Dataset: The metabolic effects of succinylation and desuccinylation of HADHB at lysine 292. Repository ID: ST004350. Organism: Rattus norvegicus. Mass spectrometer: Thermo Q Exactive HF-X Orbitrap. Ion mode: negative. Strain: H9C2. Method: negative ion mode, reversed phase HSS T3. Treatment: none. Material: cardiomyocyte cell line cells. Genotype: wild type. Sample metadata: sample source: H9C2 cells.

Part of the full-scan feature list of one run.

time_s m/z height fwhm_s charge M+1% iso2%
11 88.039 1.4e7 5 - - -
15 89.023 5.8e7 11 - - -
15 87.008 1.3e7 11 - - -
16 88.039 1.5e7 7 - - -
21 87.008 1.2e7 5 - - -
22 88.039 1.3e7 5 - - -
26 87.008 1.3e7 5 - - -
27 89.023 5.4e7 11 - - -
32 87.008 1.3e7 10 - - -
39 305.022 2.5e8 4 1 10 2
39 387.027 2.2e8 4 1 12 3
39 223.019 1.9e8 4 1 8 2
39 469.026 1.5e8 4 1 14 3
39 551.034 1.2e8 4 1 17 4
39 633.035 8.8e7 4 1 19 4
39 715.035 7.4e7 4 1 23 -
39 797.043 4.3e7 4 1 23 -
39 879.038 2.5e7 3 1 27 -
39 961.054 1.4e7 3 1 31 -
39 484.999 8.3e6 4 - - -
39 649.010 7.5e6 4 - - -
39 731.010 6.8e6 3 - - -
40 141.016 9.0e8 4 1 5 1
40 353.005 1.5e7 2 - - -
40 127.000 6.8e6 4 - - -
41 96.959 4.3e8 3 - - -
41 402.994 1.1e8 3 - - -
41 364.960 3.2e7 3 - - -
41 178.962 3.1e7 2 - - -
41 200.945 2.5e7 4 - - -
41 528.961 1.7e7 4 - - -
41 96.969 2.9e9 3 - - -
41 78.958 5.5e8 3 - - -
41 178.972 2.4e8 4 - - -
41 216.928 2.0e8 2 - - -
41 282.959 4.6e7 3 - - -
41 132.029 2.3e7 3 - - -
41 156.990 2.0e7 2 - - -
42 154.927 1.5e8 3 - - -
42 236.931 3.1e7 2 - - -
43 94.924 6.2e8 2 - - -
43 156.924 4.7e7 3 - - -
43 270.845 3.7e7 13 - - -
43 272.842 3.2e7 13 - - -
43 212.885 3.2e7 13 - - -
43 352.781 2.5e7 2 - - -
43 214.883 2.2e7 13 - - -
43 350.783 1.9e7 2 - - -
43 294.823 1.5e7 2 - - -
43 468.698 1.5e7 13 - - -
43 292.828 1.4e7 2 - - -
43 354.778 1.1e7 2 - - -
43 274.839 1.1e7 8 - - -
43 408.740 7.2e6 2 - - -
45 266.804 1.2e8 7 - - -
45 324.761 3.9e7 6 - - -
45 284.775 3.2e7 5 - - -
45 560.592 2.7e7 6 1 10 85
45 502.632 2.3e7 7 1 23 89
45 558.596 2.1e7 5 - - -
45 286.772 2.0e7 6 - - -
45 342.733 1.8e7 6 - - -
45 282.776 1.7e7 6 - - -
45 500.636 1.7e7 7 1 23 -
45 576.564 1.5e7 6 - - -
45 578.561 1.3e7 4 - - -
45 344.730 1.2e7 6 - - -
45 214.836 1.1e7 8 - - -
45 796.414 1.0e7 4 - - -
45 458.652 9.6e6 6 - - -
45 794.421 8.6e6 5 - - -
45 402.689 8.5e6 5 - - -
45 288.769 8.5e6 6 - - -
45 506.624 8.1e6 5 - - -
45 462.643 8.1e6 5 - - -
45 810.395 7.5e6 5 - - -
45 792.423 7.3e6 5 - - -
45 516.604 7.3e6 4 - - -
45 486.664 7.1e6 13 - - -
45 812.394 7.1e6 5 - - -
45 498.639 6.6e6 7 - - -
45 808.394 6.6e6 4 - - -
46 92.927 1.2e9 14 - - -
46 94.924 8.0e8 12 - - -
46 268.801 1.8e8 7 - - -
46 150.885 1.5e8 13 - - -
46 152.883 1.5e8 13 - - -
46 96.921 1.3e8 14 - - -
46 270.797 1.2e8 7 - - -
46 210.841 1.1e8 7 - - -
46 208.844 7.9e7 7 - - -
46 326.758 7.2e7 6 - - -
46 328.755 5.9e7 6 - - -
46 154.880 5.3e7 13 - - -
46 212.839 5.3e7 7 - - -
46 272.795 3.8e7 7 - - -
46 384.716 2.9e7 7 - - -
46 108.901 2.8e7 13 - - -
46 386.716 2.7e7 7 - - -
46 442.674 2.7e7 7 - - -
46 330.754 2.5e7 6 - - -
46 295.049 2.3e7 5 1 10 31
46 110.898 1.7e7 13 - - -
46 226.815 1.2e7 6 - - -
46 382.719 1.2e7 7 - - -
46 564.582 1.1e7 7 - - -
46 440.681 9.1e6 13 - - -
46 460.646 8.8e6 7 - - -
46 518.606 8.7e6 5 - - -
46 224.819 8.5e6 7 - - -
46 618.548 7.8e6 5 1 55 95
46 574.561 7.8e6 5 - - -
46 400.692 7.2e6 7 - - -
46 340.735 6.9e6 4 - - -
46 444.675 2.5e7 7 - - -
46 330.800 2.1e7 14 - - -
46 388.758 1.9e7 9 - - -
46 328.803 1.8e7 14 - - -
46 446.670 1.8e7 7 - - -
46 390.757 1.5e7 8 - - -
46 388.712 1.3e7 7 - - -
46 386.760 1.3e7 7 - - -
46 418.109 1.3e7 4 - - -
46 470.696 7.5e6 14 - - -
46 448.669 6.9e6 13 - - -
47 195.044 2.2e7 3 - - -
47 306.077 2.1e7 3 1 17 -
47 332.798 9.8e6 14 - - -
47 302.065 7.5e6 5 - - -
47 191.019 6.6e6 3 - - -
48 134.046 1.5e7 4 - - -
48 185.993 7.4e6 4 - - -
49 466.721 1.3e7 11 - - -
49 94.989 8.9e6 17 - - -
49 582.641 7.5e6 11 - - -
49 292.844 4.2e7 11 - - -
49 290.847 3.6e7 11 - - -
49 294.842 2.1e7 11 - - -
49 116.070 1.4e7 5 - - -
49 352.803 1.1e7 11 - - -
49 130.086 9.2e6 5 - - -
49 408.763 9.2e6 11 - - -
49 584.634 8.7e6 14 - - -
49 236.931 7.5e6 12 - - -
49 586.624 7.0e6 12 - - -
50 89.023 1.3e8 7 1 3 -
50 232.890 2.9e7 11 - - -
50 234.887 2.6e7 11 - - -
50 146.982 2.3e7 5 - - -
50 350.805 1.8e7 15 - - -
50 174.931 1.5e7 11 - - -
50 176.927 1.1e7 11 - - -
50 236.884 8.7e6 11 - - -
50 372.851 8.4e6 6 - - -
50 468.715 8.3e6 9 - - -
50 148.979 7.6e6 6 - - -
50 524.680 7.0e6 11 - - -
50 406.762 6.6e6 11 - - -
51 348.807 1.4e7 13 - - -
51 412.736 6.7e6 14 - - -
52 410.740 1.1e7 14 - - -
53 528.660 7.4e6 7 - - -
54 92.931 1.2e7 4 - - -
57 116.971 1.6e8 11 - - -
57 118.968 5.3e7 11 - - -
57 316.890 2.1e7 2 - - -
57 314.892 2.1e7 2 - - -
57 256.934 1.5e7 3 - - -
57 258.931 1.2e7 2 - - -
57 374.850 1.1e7 3 - - -
58 141.016 1.7e8 3 - - -
58 89.023 4.8e7 10 - - -
58 178.972 1.7e7 13 - - -
58 114.055 1.4e7 4 - - -
58 139.984 1.2e7 4 - - -
58 88.039 1.1e7 4 - - -
58 119.034 1.1e7 4 - - -
58 179.055 9.3e6 2 - - -
58 112.051 7.4e6 3 - - -
58 239.076 6.7e6 3 - - -
58 237.091 6.9e7 4 1 10 -
58 78.958 5.8e7 6 - - -
58 124.006 4.7e7 4 - - -
58 145.061 4.0e7 3 - - -
58 118.050 2.6e7 17 1 4 -
58 295.048 2.1e7 5 1 10 36
58 181.965 8.0e6 5 - - -
58 104.034 6.8e6 14 - - -
59 215.032 1.0e8 4 1 6 33
59 146.045 9.2e7 4 1 6 -
59 160.841 5.9e7 4 - - -
59 162.838 5.5e7 4 - - -
59 164.835 1.8e7 3 - - -
59 418.110 1.4e7 7 - - -
59 204.003 1.1e7 4 - - -
59 132.029 1.0e7 4 - - -
60 92.927 3.6e8 7 - - -
60 154.927 1.0e8 11 - - -
60 78.958 7.5e7 7 - - -
60 132.945 7.3e7 11 - - -
